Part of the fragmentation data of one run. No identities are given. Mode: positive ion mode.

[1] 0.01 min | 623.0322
m_z: [289.942, 393.974, 415.972, 455.986, 475.992, 477.990, 540.004, 541.008, 558.015, 623.032]
I: [10, 23, 19, 14, 17, 36, 81, 16, 25, 100]

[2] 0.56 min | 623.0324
m_z: [393.970, 395.962, 413.969, 455.987, 475.993, 477.986, 540.007, 541.010, 558.011, 623.030]
I: [23, 16, 15, 29, 23, 44, 77, 15, 27, 100]

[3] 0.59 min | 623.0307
m_z: [393.977, 415.971, 455.991, 457.990, 475.996, 477.987, 540.005, 541.009, 558.016, 623.031]
I: [15, 13, 15, 10, 14, 31, 100, 13, 28, 86]

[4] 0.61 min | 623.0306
m_z: [351.960, 413.977, 415.973, 455.983, 475.995, 477.988, 540.005, 541.008, 558.014, 623.033]
I: [14, 15, 16, 23, 14, 38, 100, 14, 37, 89]

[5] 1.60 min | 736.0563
m_z: [115.037, 131.003, 379.943, 441.058, 531.071, 622.024, 644.011, 644.078, 645.027, 668.496]
I: [44, 10, 11, 11, 11, 11, 100, 11, 16, 10]

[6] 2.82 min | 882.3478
m_z: [136.057, 245.098, 300.124, 416.252, 502.184, 603.234, 621.236, 621.296, 622.243, 623.240]
I: [17, 18, 15, 16, 18, 28, 100, 18, 34, 22]

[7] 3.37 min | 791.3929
m_z: [286.140, 292.126, 400.187, 402.233, 513.263, 563.239, 649.349, 676.327, 677.337, 791.397]
I: [40, 47, 68, 46, 54, 38, 36, 87, 36, 100]

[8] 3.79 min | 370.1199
m_z: [120.083, 223.093, 249.063, 251.081, 295.073, 337.085, 352.109, 353.111, 354.084, 370.120]
I: [11, 12, 18, 12, 14, 16, 100, 19, 13, 11]

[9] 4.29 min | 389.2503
m_z: [83.059, 109.065, 125.057, 202.108, 262.101, 266.113, 293.059, 323.076, 328.101, 389.251]
I: [14, 18, 14, 14, 14, 15, 14, 14, 15, 100]

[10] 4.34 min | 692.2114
m_z: [206.072, 224.084, 225.063, 243.053, 246.063, 247.064, 252.061, 261.062, 298.053, 355.091]
I: [27, 24, 12, 43, 50, 18, 100, 20, 19, 15]

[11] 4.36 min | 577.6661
m_z: [206.074, 224.082, 243.056, 249.075, 252.059, 286.053, 298.052, 334.116, 355.096, 358.148]
I: [32, 43, 20, 17, 100, 20, 17, 43, 28, 21]

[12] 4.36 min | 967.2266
m_z: [298.004, 300.001, 316.016, 317.018, 318.012, 334.026, 521.080, 522.080, 523.078, 524.078]
I: [9, 5, 29, 5, 6, 7, 100, 29, 34, 6]

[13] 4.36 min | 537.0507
m_z: [185.138, 206.072, 207.070, 208.081, 246.060, 296.966, 313.977, 314.983, 315.976, 497.061]
I: [9, 70, 19, 9, 13, 10, 100, 25, 51, 9]

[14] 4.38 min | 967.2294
m_z: [246.062, 298.008, 316.014, 316.051, 334.029, 518.268, 521.080, 522.081, 523.078, 524.078]
I: [16, 13, 28, 8, 9, 7, 100, 24, 36, 13]

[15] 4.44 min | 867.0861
m_z: [203.142, 246.064, 247.062, 302.934, 395.201, 419.972, 447.111, 452.199, 644.009, 802.654]
I: [10, 100, 9, 11, 9, 10, 11, 10, 27, 10]

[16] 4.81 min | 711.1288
m_z: [160.904, 207.055, 208.057, 225.065, 226.071, 255.042, 281.028, 299.032, 299.072, 505.077]
I: [14, 73, 16, 100, 32, 13, 38, 32, 13, 21]

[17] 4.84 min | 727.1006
m_z: [207.057, 414.106, 415.067, 433.077, 434.078, 446.049, 447.049, 459.049, 503.041, 504.044]
I: [24, 19, 56, 100, 69, 25, 19, 36, 35, 25]

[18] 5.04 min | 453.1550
m_z: [121.046, 132.045, 160.048, 211.086, 227.140, 245.129, 279.075, 279.143, 280.076, 303.072]
I: [15, 23, 15, 66, 18, 16, 100, 16, 16, 18]

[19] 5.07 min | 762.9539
m_z: [223.135, 578.844, 612.874, 614.881, 616.903, 668.911, 670.908, 671.914, 672.905, 688.927]
I: [19, 22, 20, 60, 39, 36, 60, 42, 100, 22]

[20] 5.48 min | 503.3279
m_z: [159.053, 207.955, 229.236, 233.032, 244.170, 245.174, 260.164, 261.166, 272.136, 313.029]
I: [5, 5, 5, 6, 92, 20, 100, 12, 5, 5]

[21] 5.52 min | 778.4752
m_z: [143.116, 198.052, 202.112, 260.164, 261.168, 316.302, 452.178, 567.006, 677.831, 686.986]
I: [11, 10, 10, 100, 26, 10, 10, 12, 10, 10]

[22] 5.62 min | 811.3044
m_z: [169.051, 270.885, 275.122, 409.161, 425.135, 425.209, 425.308, 426.140, 427.133, 485.347]
I: [5, 5, 5, 9, 100, 6, 5, 28, 17, 5]

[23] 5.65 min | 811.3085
m_z: [318.657, 337.238, 371.218, 379.010, 409.164, 425.137, 426.139, 427.138, 427.201, 455.295]
I: [6, 7, 6, 7, 17, 100, 36, 20, 6, 7]

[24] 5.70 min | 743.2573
m_z: [157.161, 173.094, 184.077, 227.132, 359.213, 361.277, 409.161, 410.166, 604.533, 629.297]
I: [11, 11, 11, 11, 11, 16, 100, 55, 12, 13]

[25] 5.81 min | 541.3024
m_z: [119.085, 131.001, 184.082, 217.118, 261.008, 280.167, 282.148, 283.150, 286.178, 492.229]
I: [9, 9, 9, 8, 8, 26, 100, 32, 21, 9]

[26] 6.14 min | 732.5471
m_z: [117.090, 175.131, 184.077, 321.292, 437.194, 437.258, 438.198, 589.520, 590.521, 732.542]
I: [62, 23, 25, 19, 100, 27, 44, 26, 21, 17]

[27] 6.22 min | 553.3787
m_z: [270.186, 271.189, 272.201, 273.204, 284.201, 285.205]
I: [37, 6, 42, 3, 100, 26]

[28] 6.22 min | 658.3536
m_z: [98.101, 149.132, 162.077, 163.080, 220.119, 272.198, 281.139, 325.273, 326.276, 393.117]
I: [13, 13, 83, 13, 14, 15, 14, 100, 42, 14]

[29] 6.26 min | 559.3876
m_z: [270.184, 271.188, 272.200, 273.204, 284.201, 285.202, 286.207, 288.195, 289.200, 290.196]
I: [35, 9, 100, 23, 8, 6, 7, 89, 14, 4]

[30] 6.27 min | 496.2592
m_z: [146.024, 184.079, 197.070, 211.084, 212.092, 213.092, 236.094, 288.196, 335.210, 441.797]
I: [12, 12, 17, 100, 14, 13, 13, 12, 19, 11]

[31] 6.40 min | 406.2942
m_z: [105.068, 108.099, 109.100, 120.042, 122.061, 192.139, 193.143, 214.141, 274.179, 292.194]
I: [3, 3, 2, 3, 18, 100, 16, 2, 4, 4]

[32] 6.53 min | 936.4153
m_z: [151.007, 320.220, 400.991, 536.082, 537.085, 635.145, 637.137, 638.136, 639.129, 659.098]
I: [16, 16, 15, 20, 18, 22, 100, 40, 17, 16]

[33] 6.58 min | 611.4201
m_z: [160.042, 274.061, 282.270, 298.217, 298.265, 299.217, 314.212, 315.214, 316.326, 425.401]
I: [10, 9, 19, 85, 14, 29, 100, 25, 9, 12]

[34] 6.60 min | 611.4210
m_z: [184.077, 251.034, 296.195, 298.217, 299.221, 314.211, 315.213, 352.340, 376.996, 425.397]
I: [21, 14, 14, 100, 25, 85, 15, 13, 15, 15]

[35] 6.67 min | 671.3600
m_z: [184.075, 283.015, 315.105, 329.163, 347.299, 378.101, 379.241, 475.212, 526.290, 671.363]
I: [16, 15, 33, 17, 13, 13, 32, 30, 14, 100]

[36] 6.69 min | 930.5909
m_z: [142.027, 216.062, 282.278, 313.273, 314.274, 393.243, 436.281, 437.282, 454.292, 455.293]
I: [4, 4, 4, 50, 16, 11, 26, 8, 100, 23]

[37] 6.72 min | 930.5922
m_z: [216.061, 313.273, 313.325, 314.279, 355.835, 436.281, 454.293, 455.297, 557.781, 657.191]
I: [19, 67, 12, 15, 14, 50, 100, 60, 12, 12]

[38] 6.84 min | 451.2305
m_z: [155.020, 164.981, 185.130, 201.121, 216.098, 242.138, 252.156, 306.330, 368.354, 451.229]
I: [19, 19, 16, 16, 23, 20, 22, 16, 17, 100]

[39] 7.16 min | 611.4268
m_z: [184.079, 245.219, 293.176, 315.154, 316.227, 317.209, 318.212, 321.238, 369.091, 609.322]
I: [7, 6, 9, 26, 14, 100, 22, 17, 8, 7]

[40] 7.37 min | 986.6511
m_z: [341.306, 342.304, 421.268, 464.313, 465.313, 481.348, 482.323, 483.327, 484.327, 527.318]
I: [25, 7, 8, 31, 6, 5, 100, 29, 7, 4]

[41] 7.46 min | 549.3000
m_z: [167.108, 168.078, 233.112, 261.169, 269.118, 333.978, 374.296, 379.169, 380.175, 549.304]
I: [10, 11, 18, 10, 10, 11, 11, 100, 27, 12]

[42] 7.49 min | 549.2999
m_z: [86.095, 123.117, 233.106, 360.771, 379.172, 380.174, 381.175, 381.222, 496.357, 549.305]
I: [8, 12, 16, 8, 100, 31, 8, 8, 8, 13]

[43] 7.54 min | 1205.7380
m_z: [189.150, 295.145, 359.280, 387.309, 527.318, 528.325, 701.404, 701.476, 702.413, 703.415]
I: [17, 10, 9, 17, 33, 19, 100, 14, 44, 26]

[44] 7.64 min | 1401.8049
m_z: [85.052, 530.389, 577.521, 718.546, 719.537, 723.389, 724.387, 725.391, 725.545, 726.561]
I: [15, 14, 22, 29, 30, 100, 43, 19, 21, 20]

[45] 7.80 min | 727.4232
m_z: [81.076, 123.119, 315.037, 315.107, 435.305, 503.255, 504.256, 582.372, 589.517, 727.423]
I: [13, 16, 13, 42, 47, 18, 12, 17, 27, 100]

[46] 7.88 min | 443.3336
m_z: [135.080, 157.114, 253.173, 283.261, 300.293, 314.212, 342.360, 386.085, 403.866, 443.332]
I: [16, 20, 16, 19, 17, 15, 15, 15, 19, 100]

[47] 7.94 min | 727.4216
m_z: [184.073, 315.103, 377.265, 435.306, 531.284, 532.279, 581.366, 582.373, 589.518, 727.422]
I: [7, 20, 100, 20, 13, 7, 9, 9, 6, 83]

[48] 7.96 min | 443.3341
m_z: [156.954, 195.012, 228.106, 266.328, 308.977, 339.765, 340.316, 377.270, 441.443, 443.336]
I: [10, 11, 9, 9, 9, 13, 14, 10, 9, 100]

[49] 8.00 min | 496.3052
m_z: [146.025, 158.067, 199.055, 199.164, 260.122, 260.164, 261.165, 262.175, 267.146, 496.302]
I: [5, 7, 5, 6, 6, 100, 14, 13, 6, 6]

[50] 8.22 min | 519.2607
m_z: [105.068, 155.013, 184.079, 261.108, 307.109, 308.112, 320.227, 363.166, 447.334, 519.259]
I: [7, 7, 9, 6, 12, 10, 6, 15, 6, 100]

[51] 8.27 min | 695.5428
m_z: [353.264, 354.270, 365.266, 366.268, 367.270, 551.502]
I: [27, 7, 100, 21, 3, 8]

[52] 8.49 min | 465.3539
m_z: [102.093, 132.100, 221.129, 311.293, 311.354, 328.319, 348.255, 357.193, 368.356, 465.357]
I: [18, 16, 12, 22, 10, 15, 11, 10, 32, 100]

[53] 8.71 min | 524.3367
m_z: [79.054, 135.932, 171.080, 212.252, 242.293, 288.195, 289.199, 331.712, 367.329, 524.330]
I: [9, 9, 10, 10, 9, 100, 36, 11, 10, 12]

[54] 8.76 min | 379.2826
m_z: [115.093, 122.102, 123.115, 133.890, 159.072, 184.072, 264.274, 264.323, 265.261, 282.103]
I: [40, 46, 48, 44, 71, 100, 84, 45, 40, 44]

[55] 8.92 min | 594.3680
m_z: [211.087, 212.090, 285.243, 286.181, 309.329, 310.312, 433.320, 434.324, 577.362, 591.479]
I: [100, 21, 15, 15, 20, 23, 67, 28, 14, 23]

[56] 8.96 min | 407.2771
m_z: [126.055, 150.090, 164.104, 182.081, 238.843, 283.264, 317.285, 325.274, 387.755, 407.277]
I: [31, 29, 28, 100, 34, 70, 35, 47, 32, 78]

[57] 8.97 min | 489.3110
m_z: [162.053, 166.086, 172.174, 179.140, 187.085, 192.121, 277.218, 359.341, 430.279, 489.308]
I: [16, 17, 17, 15, 19, 18, 18, 16, 16, 100]

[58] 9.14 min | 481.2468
m_z: [107.083, 249.028, 275.080, 280.153, 301.061, 409.905, 425.185, 441.295, 461.282, 481.249]
I: [12, 10, 10, 11, 12, 9, 13, 9, 9, 100]

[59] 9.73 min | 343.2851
m_z: [120.042, 123.117, 184.072, 188.068, 264.268, 265.271, 266.321, 285.273, 341.065, 341.227]
I: [21, 40, 100, 37, 33, 33, 24, 22, 21, 27]

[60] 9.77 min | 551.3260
m_z: [174.056, 197.071, 209.071, 264.268, 278.242, 278.284, 356.261, 391.273, 392.275, 551.327]
I: [54, 100, 24, 75, 27, 23, 28, 35, 29, 87]

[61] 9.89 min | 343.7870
m_z: [124.999, 146.058, 163.079, 166.058, 177.110, 184.073, 188.071, 264.268, 265.264, 342.242]
I: [13, 25, 13, 14, 21, 100, 15, 40, 13, 56]

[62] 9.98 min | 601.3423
m_z: [123.126, 224.172, 308.355, 341.379, 347.103, 389.272, 393.350, 599.335, 599.432, 601.336]
I: [14, 13, 13, 13, 30, 18, 13, 16, 18, 100]

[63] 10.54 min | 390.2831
m_z: [94.064, 115.963, 134.098, 134.121, 152.016, 165.019, 178.033, 234.089, 342.189, 390.282]
I: [10, 10, 25, 12, 9, 10, 9, 10, 10, 100]

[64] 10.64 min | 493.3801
m_z: [123.115, 123.130, 260.167, 405.325, 406.331, 433.323, 434.324, 451.333, 452.334, 491.373]
I: [16, 17, 39, 100, 17, 69, 32, 48, 27, 19]

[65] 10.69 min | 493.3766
m_z: [260.171, 405.327, 406.332, 433.319, 434.319, 451.332, 473.353, 490.366, 491.370, 493.377]
I: [16, 100, 19, 39, 28, 83, 17, 33, 31, 29]

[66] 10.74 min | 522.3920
m_z: [159.068, 191.169, 206.116, 260.164, 261.171, 306.132, 329.337, 351.211, 460.352, 506.364]
I: [4, 5, 5, 100, 18, 5, 5, 5, 4, 6]

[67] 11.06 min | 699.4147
m_z: [125.000, 183.958, 184.073, 252.267, 260.168, 328.292, 510.254, 603.541, 697.471, 699.414]
I: [10, 7, 49, 6, 5, 5, 5, 6, 5, 100]

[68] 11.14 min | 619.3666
m_z: [262.251, 264.268, 393.968, 413.976, 477.992, 540.006, 558.019, 573.361, 617.466, 619.368]
I: [27, 23, 20, 21, 36, 100, 26, 24, 24, 77]

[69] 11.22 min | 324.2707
m_z: [57.024, 101.010, 102.014, 133.052, 145.034, 173.044, 182.102, 224.065, 296.228, 324.271]
I: [9, 10, 9, 10, 9, 11, 10, 12, 11, 100]

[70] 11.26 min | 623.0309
m_z: [262.251, 331.953, 413.974, 455.989, 475.996, 477.991, 540.004, 558.017, 620.363, 623.032]
I: [40, 28, 25, 25, 42, 62, 52, 64, 27, 100]

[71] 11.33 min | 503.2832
m_z: [102.087, 111.115, 195.076, 385.759, 457.274, 488.358, 500.415, 501.337, 501.395, 503.288]
I: [20, 19, 19, 19, 22, 26, 19, 22, 22, 100]

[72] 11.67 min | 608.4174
m_z: [137.132, 211.103, 264.177, 299.294, 324.309, 519.317, 539.334, 605.302, 606.513, 608.420]
I: [10, 10, 9, 10, 10, 9, 11, 10, 14, 100]

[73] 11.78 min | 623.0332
m_z: [157.106, 279.176, 285.949, 477.990, 540.006, 558.015, 560.017, 619.363, 620.588, 623.029]
I: [27, 28, 30, 46, 64, 100, 34, 27, 30, 87]

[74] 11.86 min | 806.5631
m_z: [146.977, 184.073, 185.078, 198.967, 255.208, 264.261, 351.237, 623.505, 689.640, 806.551]
I: [18, 100, 10, 9, 9, 8, 9, 8, 12, 13]

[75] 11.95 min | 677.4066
m_z: [79.055, 121.103, 122.934, 211.086, 310.306, 451.291, 491.343, 619.527, 631.396, 677.405]
I: [17, 16, 13, 12, 13, 16, 13, 14, 13, 100]

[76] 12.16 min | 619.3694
m_z: [117.960, 246.950, 263.253, 331.958, 456.080, 477.995, 540.005, 558.011, 573.352, 619.367]
I: [21, 22, 23, 21, 23, 26, 29, 21, 28, 100]

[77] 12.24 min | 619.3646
m_z: [353.956, 413.977, 415.967, 477.988, 540.002, 541.004, 558.006, 616.493, 617.400, 619.367]
I: [17, 20, 18, 25, 31, 21, 21, 20, 18, 100]

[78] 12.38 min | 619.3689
m_z: [226.130, 250.100, 281.260, 283.294, 289.941, 323.856, 331.952, 415.978, 540.013, 619.364]
I: [22, 22, 21, 24, 20, 23, 32, 20, 38, 100]

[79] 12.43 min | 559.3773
m_z: [101.057, 238.760, 272.205, 372.970, 504.727, 556.541, 557.356, 557.475, 557.541, 559.382]
I: [13, 15, 13, 13, 13, 15, 15, 13, 14, 100]

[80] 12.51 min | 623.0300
m_z: [147.057, 393.965, 415.969, 477.984, 540.009, 541.002, 619.369, 620.369, 620.645, 623.031]
I: [39, 81, 49, 63, 100, 37, 42, 62, 39, 74]

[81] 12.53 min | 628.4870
m_z: [101.065, 215.178, 279.229, 283.263, 313.272, 560.499, 561.503, 562.501, 573.285, 625.319]
I: [7, 6, 7, 7, 7, 100, 55, 22, 7, 9]

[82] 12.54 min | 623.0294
m_z: [393.974, 413.979, 540.002, 560.499, 561.509, 619.361, 620.370, 620.566, 621.401, 623.031]
I: [73, 53, 66, 46, 54, 73, 100, 48, 42, 93]

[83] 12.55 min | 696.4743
m_z: [184.074, 283.152, 382.364, 552.493, 560.500, 561.506, 576.488, 578.520, 599.497, 694.627]
I: [14, 14, 13, 15, 100, 34, 14, 15, 15, 23]

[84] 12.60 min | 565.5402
m_z: [252.266, 264.267, 265.275, 265.303, 266.269, 280.266, 282.277, 282.334, 546.531, 562.510]
I: [9, 100, 16, 6, 7, 5, 24, 6, 10, 6]

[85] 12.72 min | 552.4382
m_z: [175.147, 205.108, 274.186, 288.195, 288.253, 289.197, 296.307, 355.197, 550.382, 550.626]
I: [13, 13, 10, 100, 10, 16, 18, 11, 12, 37]

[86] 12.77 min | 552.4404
m_z: [111.115, 239.193, 260.164, 265.226, 268.297, 288.196, 289.198, 309.327, 315.168, 550.623]
I: [15, 13, 23, 15, 13, 100, 38, 15, 13, 42]

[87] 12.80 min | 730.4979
m_z: [145.080, 184.074, 211.182, 308.139, 404.234, 685.435, 686.442, 687.439, 727.605, 727.970]
I: [11, 13, 13, 11, 12, 61, 100, 49, 17, 14]

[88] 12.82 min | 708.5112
m_z: [495.267, 551.327, 552.327, 607.391, 608.398, 609.395, 663.452, 664.452, 665.453, 705.434]
I: [18, 61, 40, 100, 26, 26, 45, 47, 16, 18]

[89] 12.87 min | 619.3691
m_z: [87.044, 309.956, 415.981, 469.334, 475.999, 540.005, 574.374, 616.566, 617.395, 619.362]
I: [61, 24, 24, 24, 33, 31, 29, 34, 27, 100]

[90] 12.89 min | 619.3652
m_z: [164.058, 301.955, 413.977, 414.962, 456.006, 477.987, 540.000, 573.372, 617.582, 619.368]
I: [27, 32, 43, 27, 58, 46, 46, 34, 35, 100]

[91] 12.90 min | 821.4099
m_z: [157.146, 158.154, 158.172, 423.285, 660.368, 664.463, 685.432, 686.438, 687.440, 689.900]
I: [18, 15, 16, 17, 17, 25, 100, 45, 26, 16]

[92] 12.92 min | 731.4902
m_z: [184.073, 185.084, 661.594, 685.431, 686.437, 686.533, 687.442, 688.446, 689.445, 728.467]
I: [4, 4, 5, 12, 77, 4, 100, 21, 4, 8]

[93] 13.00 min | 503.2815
m_z: [105.077, 156.015, 168.073, 388.202, 411.278, 457.287, 458.280, 459.262, 501.345, 503.284]
I: [16, 14, 17, 16, 26, 13, 15, 14, 17, 100]

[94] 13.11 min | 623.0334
m_z: [191.966, 264.270, 437.214, 477.990, 540.001, 558.021, 619.361, 620.367, 621.389, 623.034]
I: [34, 100, 32, 37, 40, 50, 49, 46, 42, 59]

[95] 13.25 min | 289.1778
m_z: [147.069, 147.144, 162.053, 175.063, 176.067, 187.060, 188.072, 189.097, 202.082, 236.871]
I: [75, 26, 26, 100, 100, 54, 100, 28, 26, 28]

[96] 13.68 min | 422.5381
m_z: [100.991, 131.003, 149.011, 259.994, 307.022, 312.954, 313.202, 321.006, 321.998, 333.984]
I: [33, 100, 56, 23, 30, 23, 31, 24, 26, 23]

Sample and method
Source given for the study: Homo sapiens
Acquired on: maXis
Preparation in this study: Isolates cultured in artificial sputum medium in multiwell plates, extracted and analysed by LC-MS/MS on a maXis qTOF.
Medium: artificial sputum medium
Material: culture
Dataset: CF Strains ASM Media
